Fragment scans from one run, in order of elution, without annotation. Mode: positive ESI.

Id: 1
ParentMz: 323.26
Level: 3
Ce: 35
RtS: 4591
peak_mz: [107.035, 131.108, 149.181, 159.107, 169.059, 182.615, 197.083, 205.259, 225.302, 231.235, 239.255, 247.410, 269.341, 281.412, 295.315, 305.384]
height: [114, 298, 126, 62, 340, 723, 471, 154, 611, 307, 396, 999, 441, 89, 252, 812]

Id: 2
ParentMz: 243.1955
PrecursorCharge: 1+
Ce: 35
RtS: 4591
peak_mz: [98.931, 173.142, 189.160, 207.092, 214.176, 225.105]
height: [140, 40, 74, 723, 20, 999]

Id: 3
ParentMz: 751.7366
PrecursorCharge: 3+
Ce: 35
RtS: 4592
peak_mz: [649.783, 661.187, 724.503, 788.479, 923.720, 950.382, 990.944, 991.682, 992.876, 1093.519, 1835.488, 1894.152, 1899.304, 1918.211, 1927.093, 1946.317, 1950.106, 1955.868, 1956.993, 1964.588, 1968.765, 1974.432, 1980.294, 1981.330, 1988.493, 1990.754, 1994.777, 1998.431]
height: [136, 88, 86, 46, 213, 37, 704, 999, 45, 68, 36, 51, 53, 91, 49, 124, 70, 271, 104, 44, 52, 60, 89, 286, 279, 88, 91, 87]

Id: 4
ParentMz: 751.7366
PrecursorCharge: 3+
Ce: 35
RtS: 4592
peak_mz: [650.144, 661.132, 724.570, 923.487, 991.179, 992.281, 1059.122, 1093.249, 1888.553, 1911.393, 1916.621, 1918.361, 1925.156, 1940.863, 1943.667, 1944.447, 1949.745, 1950.980, 1954.200, 1961.015, 1963.988, 1978.988, 1982.164, 1984.234, 1985.297, 1987.079, 1997.381, 1998.640]
height: [63, 50, 33, 35, 999, 40, 72, 69, 46, 48, 48, 115, 53, 99, 70, 44, 44, 74, 43, 64, 50, 33, 76, 45, 82, 39, 50, 66]

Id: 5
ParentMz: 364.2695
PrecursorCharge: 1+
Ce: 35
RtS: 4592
peak_mz: [125.028, 134.976, 138.991, 147.008, 148.913, 155.056, 183.210, 192.096, 197.221, 198.130, 202.992, 223.207, 225.187, 232.080, 247.020, 265.162, 268.283, 281.927, 290.131, 308.353, 315.099, 318.189, 320.677, 323.099, 327.860, 329.229, 343.294, 347.317]
height: [183, 140, 246, 195, 157, 324, 148, 244, 169, 105, 145, 174, 229, 251, 471, 110, 169, 107, 380, 161, 328, 204, 109, 176, 999, 373, 195, 433]

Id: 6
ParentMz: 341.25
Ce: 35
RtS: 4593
peak_mz: [146.990, 217.041, 277.263, 299.028, 323.281, 324.298, 332.372]
height: [34, 32, 27, 28, 999, 44, 21]

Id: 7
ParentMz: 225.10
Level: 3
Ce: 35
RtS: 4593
peak_mz: [107.015, 139.937, 143.102, 145.036, 157.095, 165.302, 169.350, 185.134, 188.939, 207.189]
height: [40, 20, 20, 22, 40, 53, 24, 62, 136, 999]

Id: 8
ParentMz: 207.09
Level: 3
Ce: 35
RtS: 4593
peak_mz: [97.271, 125.006, 135.115, 146.914, 148.973, 161.297, 189.097]
height: [26, 23, 44, 60, 48, 48, 999]

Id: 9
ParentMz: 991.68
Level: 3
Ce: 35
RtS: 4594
peak_mz: [451.236, 571.331, 632.334, 637.468, 767.023, 773.780, 787.557, 791.531, 803.185, 813.435, 820.357, 823.618, 829.657, 838.585, 842.377, 855.191, 856.379, 877.062, 884.341, 885.729, 910.136, 915.200, 916.344, 924.184, 951.405, 952.356, 960.660, 973.978]
height: [280, 121, 161, 264, 267, 296, 599, 192, 303, 170, 174, 410, 171, 413, 436, 568, 170, 178, 160, 126, 184, 191, 162, 999, 268, 468, 231, 482]

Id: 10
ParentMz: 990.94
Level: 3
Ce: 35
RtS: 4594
peak_mz: [334.238, 605.118, 638.675, 641.549, 656.612, 677.618, 706.060, 748.140, 762.697, 764.685, 773.446, 787.399, 842.048, 844.268, 846.021, 854.861, 855.563, 858.428, 884.053, 890.126, 909.626, 915.355, 923.730, 934.649, 942.394, 951.706, 973.324, 975.183]
height: [42, 87, 69, 71, 51, 203, 158, 42, 54, 106, 102, 228, 219, 56, 229, 512, 73, 47, 232, 64, 254, 53, 999, 62, 73, 217, 79, 47]

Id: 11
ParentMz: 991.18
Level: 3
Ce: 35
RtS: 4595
peak_mz: [328.907, 406.626, 605.717, 660.767, 706.575, 752.583, 758.646, 770.799, 787.710, 806.925, 837.622, 842.163, 843.399, 855.042, 875.014, 884.535, 924.235, 951.761, 952.667, 973.588]
height: [703, 166, 175, 736, 244, 531, 227, 483, 784, 649, 531, 251, 444, 213, 503, 200, 834, 999, 397, 209]

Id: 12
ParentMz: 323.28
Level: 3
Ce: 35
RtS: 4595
peak_mz: [106.832, 108.948, 121.126, 131.170, 132.978, 143.105, 156.823, 159.164, 161.130, 163.163, 169.189, 173.312, 181.262, 183.124, 196.928, 198.975, 203.521, 206.980, 223.102, 239.209, 245.291, 247.225, 249.327, 253.060, 255.307, 281.177, 295.614, 305.201]
height: [51, 121, 117, 190, 271, 109, 92, 69, 198, 551, 81, 103, 99, 206, 234, 184, 81, 148, 77, 120, 377, 457, 102, 177, 94, 330, 137, 999]

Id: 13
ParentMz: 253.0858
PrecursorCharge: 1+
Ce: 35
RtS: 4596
peak_mz: [111.037, 129.028, 136.147, 150.978, 152.001, 159.049, 168.872, 175.167, 179.005, 181.037, 194.164, 197.246, 207.250, 217.253, 225.221, 236.210, 238.086, 239.206, 251.157]
height: [56, 32, 95, 999, 25, 20, 47, 34, 29, 34, 68, 30, 29, 143, 170, 55, 285, 44, 59]

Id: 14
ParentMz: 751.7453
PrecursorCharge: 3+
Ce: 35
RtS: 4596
peak_mz: [707.299, 923.664, 990.989, 1880.249, 1889.957, 1908.391, 1920.718, 1931.764, 1943.510, 1944.266, 1946.395, 1950.557, 1954.221, 1960.559, 1966.911, 1967.547, 1969.474, 1971.211, 1974.618, 1982.387, 1983.531, 1984.963, 1986.003, 1989.675, 1994.619, 1995.424, 1996.760, 1999.161]
height: [44, 155, 822, 65, 100, 54, 462, 45, 74, 52, 113, 99, 69, 70, 56, 61, 44, 97, 61, 99, 123, 49, 76, 78, 542, 45, 999, 202]

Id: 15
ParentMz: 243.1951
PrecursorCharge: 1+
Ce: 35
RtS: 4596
peak_mz: [97.047, 98.950, 126.941, 165.170, 181.213, 184.950, 189.116, 207.111, 225.125]
height: [22, 123, 54, 43, 22, 30, 55, 558, 999]

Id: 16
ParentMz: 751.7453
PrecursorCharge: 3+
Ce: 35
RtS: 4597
peak_mz: [476.298, 650.631, 724.648, 842.199, 991.438, 992.181, 1876.832, 1880.889, 1882.484, 1884.083, 1896.749, 1898.924, 1934.201, 1938.293, 1942.757, 1951.602, 1952.283, 1955.406, 1964.096, 1965.398, 1973.160, 1983.156, 1985.482, 1993.358, 1994.024, 1995.379, 1996.281, 1997.177]
height: [34, 33, 65, 32, 335, 120, 32, 48, 67, 55, 106, 38, 32, 69, 82, 77, 32, 130, 52, 216, 151, 742, 655, 502, 220, 999, 34, 122]

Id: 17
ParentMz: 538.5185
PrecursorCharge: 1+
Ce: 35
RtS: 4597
peak_mz: [189.020, 198.103, 274.736, 287.173, 295.233, 337.289, 364.166, 393.145, 450.685, 465.377, 492.068, 493.185, 502.268, 503.407, 520.541, 521.307]
height: [46, 36, 62, 25, 37, 55, 20, 74, 52, 27, 28, 42, 38, 51, 999, 69]

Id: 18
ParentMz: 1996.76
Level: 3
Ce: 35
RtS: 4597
peak_mz: [1804.029, 1860.786, 1863.659, 1883.872, 1891.043, 1899.253, 1906.459, 1919.269, 1920.112, 1925.588, 1940.186, 1940.977, 1943.240, 1953.545, 1954.404, 1966.357, 1967.340, 1968.888, 1973.703, 1974.778, 1975.747, 1980.237, 1983.755, 1986.892, 1987.612, 1989.552, 1993.870, 1994.965]
height: [78, 56, 95, 46, 912, 232, 43, 167, 205, 103, 42, 52, 153, 54, 43, 514, 70, 999, 61, 103, 84, 175, 53, 143, 49, 145, 423, 119]

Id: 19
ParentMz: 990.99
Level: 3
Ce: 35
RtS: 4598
peak_mz: [353.233, 415.639, 447.265, 578.298, 660.320, 766.586, 774.302, 787.248, 855.004, 906.590, 914.629, 916.306, 917.742, 943.004, 979.669]
height: [105, 760, 88, 63, 570, 999, 217, 592, 991, 113, 72, 370, 266, 138, 138]

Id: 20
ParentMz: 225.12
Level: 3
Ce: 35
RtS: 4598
peak_mz: [136.732, 155.001, 161.369, 189.220, 197.281, 207.147]
height: [51, 65, 40, 97, 127, 999]

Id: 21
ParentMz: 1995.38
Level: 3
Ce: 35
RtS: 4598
peak_mz: [1818.125, 1833.294, 1859.449, 1871.317, 1883.414, 1901.823, 1905.440, 1911.649, 1912.933, 1917.871, 1931.728, 1933.237, 1936.173, 1947.710, 1948.486, 1949.395, 1954.929, 1955.945, 1957.210, 1958.288, 1961.539, 1965.412, 1970.081, 1976.828, 1981.634, 1984.971, 1988.707, 1990.622]
height: [49, 45, 138, 333, 48, 76, 86, 76, 62, 109, 54, 225, 290, 690, 298, 52, 54, 131, 284, 999, 173, 87, 88, 49, 81, 501, 103, 237]

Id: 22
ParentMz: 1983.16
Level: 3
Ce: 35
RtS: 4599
peak_mz: [1749.819, 1876.822, 1880.300, 1882.720, 1898.184, 1904.174, 1928.678, 1930.304, 1931.207, 1933.935, 1936.105, 1937.173, 1942.599, 1944.463, 1948.724, 1949.409, 1955.134, 1961.262, 1962.088, 1963.050, 1964.284, 1967.410, 1968.821, 1970.920, 1971.644, 1972.376, 1978.723, 1981.184]
height: [77, 64, 82, 65, 359, 177, 436, 104, 213, 99, 86, 999, 370, 54, 161, 51, 92, 439, 126, 201, 148, 80, 69, 54, 51, 258, 543, 75]

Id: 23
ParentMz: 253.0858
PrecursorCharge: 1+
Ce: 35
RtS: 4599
peak_mz: [83.030, 96.895, 112.886, 126.932, 128.937, 135.138, 141.179, 147.056, 151.012, 152.004, 152.997, 156.956, 159.146, 165.009, 175.115, 179.081, 181.947, 184.967, 189.090, 194.994, 197.141, 207.060, 211.143, 217.246, 225.200, 226.066, 235.084, 237.989]
height: [28, 35, 21, 21, 209, 29, 120, 79, 902, 43, 42, 78, 64, 48, 50, 68, 45, 22, 30, 21, 128, 85, 156, 97, 297, 32, 999, 300]

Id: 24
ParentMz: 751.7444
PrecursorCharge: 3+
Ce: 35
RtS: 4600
peak_mz: [649.929, 737.737, 991.023, 1907.381, 1912.698, 1918.233, 1938.419, 1941.154, 1949.550, 1953.305, 1954.373, 1956.121, 1959.902, 1964.023, 1971.010, 1972.644, 1979.453, 1980.862, 1985.469, 1987.581, 1988.477, 1990.877, 1992.990, 1993.904, 1995.209, 1995.824, 1997.062, 1999.186]
height: [60, 60, 999, 54, 163, 238, 145, 864, 322, 136, 67, 117, 705, 250, 59, 60, 181, 345, 997, 144, 242, 246, 72, 705, 93, 81, 117, 79]

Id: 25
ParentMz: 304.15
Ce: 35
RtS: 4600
peak_mz: [258.140]
height: [999]

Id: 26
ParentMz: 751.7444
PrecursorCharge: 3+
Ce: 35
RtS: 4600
peak_mz: [649.890, 661.122, 712.795, 855.015, 923.789, 924.580, 990.973, 991.583, 992.205, 1032.333, 1059.253, 1093.148, 1871.762, 1892.868, 1894.401, 1925.921, 1943.695, 1947.908, 1954.032, 1967.462, 1971.137, 1974.319, 1978.241, 1978.980, 1991.254, 1994.216, 1996.157, 1998.570]
height: [193, 69, 59, 152, 156, 93, 999, 890, 264, 53, 89, 143, 60, 54, 56, 66, 60, 90, 169, 434, 60, 178, 77, 185, 142, 231, 191, 52]

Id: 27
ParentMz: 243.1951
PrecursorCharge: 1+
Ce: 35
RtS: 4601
peak_mz: [98.854, 126.999, 142.844, 189.171, 207.111, 225.040]
height: [96, 208, 28, 132, 895, 999]

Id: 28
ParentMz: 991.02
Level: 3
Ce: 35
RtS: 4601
peak_mz: [352.353, 465.077, 516.248, 629.524, 648.900, 697.170, 707.698, 737.639, 753.539, 766.792, 773.381, 787.478, 813.556, 842.096, 846.327, 854.992, 875.071, 883.908, 909.628, 919.732, 934.805]
height: [203, 101, 76, 61, 122, 100, 47, 220, 187, 238, 263, 999, 55, 202, 90, 426, 55, 96, 141, 153, 125]

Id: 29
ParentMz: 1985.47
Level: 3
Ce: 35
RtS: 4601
peak_mz: [1831.298, 1839.146, 1848.580, 1851.803, 1881.380, 1895.399, 1898.372, 1899.798, 1901.700, 1908.705, 1909.392, 1925.575, 1926.650, 1929.798, 1934.789, 1935.475, 1947.358, 1954.104, 1957.700, 1959.930, 1967.241, 1968.242, 1968.993, 1969.756, 1976.647, 1977.999, 1980.422, 1981.754]
height: [41, 102, 37, 156, 59, 39, 99, 47, 47, 34, 66, 37, 108, 138, 422, 124, 141, 999, 38, 234, 132, 41, 53, 38, 32, 111, 205, 110]

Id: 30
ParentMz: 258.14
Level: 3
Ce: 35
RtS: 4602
peak_mz: [170.142, 190.017, 201.984, 212.082, 230.328, 240.116]
height: [28, 271, 172, 479, 30, 999]

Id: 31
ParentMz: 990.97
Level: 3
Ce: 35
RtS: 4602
peak_mz: [570.142, 605.068, 627.420, 668.933, 677.627, 705.903, 734.249, 736.442, 761.284, 766.759, 770.398, 787.556, 817.107, 828.424, 833.472, 845.981, 846.841, 855.112, 875.417, 884.494, 886.231, 909.696, 914.899, 923.627, 933.480, 951.799, 972.137, 973.780]
height: [130, 107, 67, 155, 136, 108, 126, 199, 66, 206, 241, 565, 136, 123, 97, 273, 85, 942, 369, 284, 97, 335, 193, 999, 79, 302, 178, 87]

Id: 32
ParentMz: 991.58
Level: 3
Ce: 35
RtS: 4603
peak_mz: [561.868, 597.437, 648.868, 689.483, 697.812, 747.949, 765.680, 766.437, 767.614, 771.176, 773.558, 787.610, 788.548, 813.901, 815.710, 842.457, 846.305, 847.477, 855.163, 884.130, 909.532, 915.594, 923.776, 924.669, 935.040, 939.480, 951.568, 973.670]
height: [165, 186, 82, 83, 125, 117, 151, 257, 177, 130, 75, 806, 190, 172, 104, 134, 103, 95, 999, 305, 92, 184, 737, 153, 112, 84, 495, 304]

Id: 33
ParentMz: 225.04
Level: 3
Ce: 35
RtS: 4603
peak_mz: [96.943, 130.907, 140.866, 165.089, 169.124, 178.822, 180.952, 197.068, 207.050]
height: [97, 108, 65, 247, 54, 35, 103, 93, 999]

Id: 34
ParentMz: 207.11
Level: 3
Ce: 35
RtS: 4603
peak_mz: [95.127, 104.898, 108.659, 123.237, 125.128, 132.979, 134.684, 147.098, 151.112, 161.236, 165.164, 189.109]
height: [96, 35, 25, 60, 21, 38, 23, 83, 112, 31, 27, 999]

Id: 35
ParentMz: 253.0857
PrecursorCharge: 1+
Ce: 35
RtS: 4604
peak_mz: [123.069, 129.073, 132.906, 134.991, 141.071, 145.124, 151.064, 152.135, 155.098, 159.806, 161.975, 167.169, 169.024, 174.998, 175.923, 179.108, 183.985, 198.043, 205.992, 207.159, 208.886, 211.121, 217.148, 225.141, 233.844, 238.130, 239.234, 251.045]
height: [106, 146, 44, 58, 41, 35, 999, 104, 34, 23, 32, 43, 46, 44, 30, 43, 44, 25, 27, 87, 21, 65, 179, 424, 32, 379, 69, 42]

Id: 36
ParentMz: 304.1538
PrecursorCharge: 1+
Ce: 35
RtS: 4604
peak_mz: [258.210]
height: [999]

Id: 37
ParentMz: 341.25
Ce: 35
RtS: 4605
peak_mz: [146.926, 226.737, 281.025, 285.060, 305.323, 323.255, 324.379]
height: [24, 33, 21, 21, 52, 999, 48]

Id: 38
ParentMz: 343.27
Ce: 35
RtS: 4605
peak_mz: [297.190, 307.313, 325.270]
height: [22, 31, 999]

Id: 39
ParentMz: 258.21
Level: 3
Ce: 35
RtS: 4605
peak_mz: [170.076, 189.991, 202.045, 212.151, 214.184, 240.163]
height: [35, 619, 174, 420, 34, 999]

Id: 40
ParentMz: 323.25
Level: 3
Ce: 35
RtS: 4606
peak_mz: [123.180, 135.001, 136.983, 150.955, 156.998, 158.889, 163.249, 164.941, 169.117, 179.103, 181.093, 183.096, 185.242, 187.188, 223.287, 243.040, 245.313, 247.301, 267.306, 277.234, 279.132, 281.585, 285.197, 287.265, 295.539, 300.989, 305.263, 314.126]
height: [127, 63, 73, 139, 58, 138, 87, 98, 111, 45, 45, 143, 178, 74, 67, 86, 247, 466, 53, 198, 58, 67, 99, 324, 92, 51, 999, 60]

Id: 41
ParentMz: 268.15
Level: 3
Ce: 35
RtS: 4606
peak_mz: [184.168, 212.125, 252.232]
height: [26, 999, 49]

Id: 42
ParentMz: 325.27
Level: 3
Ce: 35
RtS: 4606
peak_mz: [118.067, 123.051, 125.286, 128.772, 141.208, 142.536, 143.212, 146.986, 150.981, 159.230, 165.589, 170.777, 197.367, 206.893, 208.319, 211.381, 225.193, 226.981, 243.125, 247.135, 256.983, 283.433, 289.359, 297.071, 307.198]
height: [82, 74, 43, 113, 82, 97, 51, 35, 85, 33, 31, 132, 78, 83, 131, 45, 151, 74, 48, 242, 164, 136, 171, 165, 999]

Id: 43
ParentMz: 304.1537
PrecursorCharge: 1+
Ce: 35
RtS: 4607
peak_mz: [258.121]
height: [999]

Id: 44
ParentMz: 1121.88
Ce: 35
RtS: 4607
peak_mz: [408.974, 484.178, 554.127, 657.726, 731.223, 870.342, 890.036, 899.181, 990.105, 990.949, 1023.977, 1066.027, 1068.203, 1098.088]
height: [362, 150, 105, 171, 359, 278, 999, 310, 368, 552, 275, 269, 411, 605]

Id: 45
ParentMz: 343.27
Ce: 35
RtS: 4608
peak_mz: [297.183, 307.098, 325.272]
height: [22, 34, 999]

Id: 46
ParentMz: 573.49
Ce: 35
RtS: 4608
peak_mz: [299.293, 300.214, 327.262, 328.347, 355.385, 356.193, 383.399, 384.360, 411.426, 412.385, 439.454, 440.494, 460.931, 474.371, 483.400, 497.556, 527.577, 528.987, 540.600, 555.245, 556.376, 565.600]
height: [124, 49, 612, 240, 127, 58, 233, 141, 134, 102, 999, 345, 30, 25, 28, 51, 24, 23, 22, 60, 76, 25]

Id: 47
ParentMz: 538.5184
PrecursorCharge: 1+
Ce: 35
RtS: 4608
peak_mz: [191.136, 209.108, 222.052, 371.049, 373.204, 406.945, 414.950, 431.474, 439.511, 449.203, 457.169, 481.968, 489.329, 491.420, 506.686, 520.382, 521.257, 523.051]
height: [35, 27, 43, 23, 21, 26, 42, 21, 99, 34, 43, 31, 34, 51, 51, 999, 30, 65]

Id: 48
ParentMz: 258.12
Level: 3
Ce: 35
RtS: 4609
peak_mz: [169.939, 183.935, 190.087, 202.034, 212.096, 214.155, 240.113]
height: [24, 28, 999, 214, 390, 35, 989]

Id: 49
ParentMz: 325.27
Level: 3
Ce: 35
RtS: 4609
peak_mz: [94.831, 109.108, 121.097, 123.137, 134.954, 142.819, 145.078, 155.163, 157.178, 158.983, 162.995, 167.036, 169.016, 170.595, 173.079, 185.025, 197.130, 223.293, 225.235, 227.056, 229.241, 243.260, 247.272, 249.217, 255.208, 265.019, 289.392, 307.371]
height: [27, 64, 38, 70, 34, 27, 49, 52, 80, 45, 84, 31, 133, 30, 107, 157, 42, 37, 177, 46, 45, 27, 273, 146, 34, 36, 76, 999]

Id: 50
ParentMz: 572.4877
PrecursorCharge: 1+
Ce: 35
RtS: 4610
peak_mz: [299.171, 327.335, 355.398, 383.441, 411.320, 439.508, 448.864, 536.589, 554.370]
height: [64, 519, 186, 277, 264, 999, 23, 20, 33]

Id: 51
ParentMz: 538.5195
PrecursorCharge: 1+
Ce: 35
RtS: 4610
peak_mz: [195.191, 263.236, 307.337, 335.086, 355.385, 356.309, 357.201, 372.684, 421.305, 439.663, 450.205, 478.426, 484.529, 497.209, 520.473]
height: [25, 20, 29, 32, 34, 66, 33, 38, 27, 50, 63, 23, 22, 23, 999]

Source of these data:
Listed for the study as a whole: food metagenome, blank sample
Mass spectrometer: LTQ-FT (Thermo Fisher Scientific)
Run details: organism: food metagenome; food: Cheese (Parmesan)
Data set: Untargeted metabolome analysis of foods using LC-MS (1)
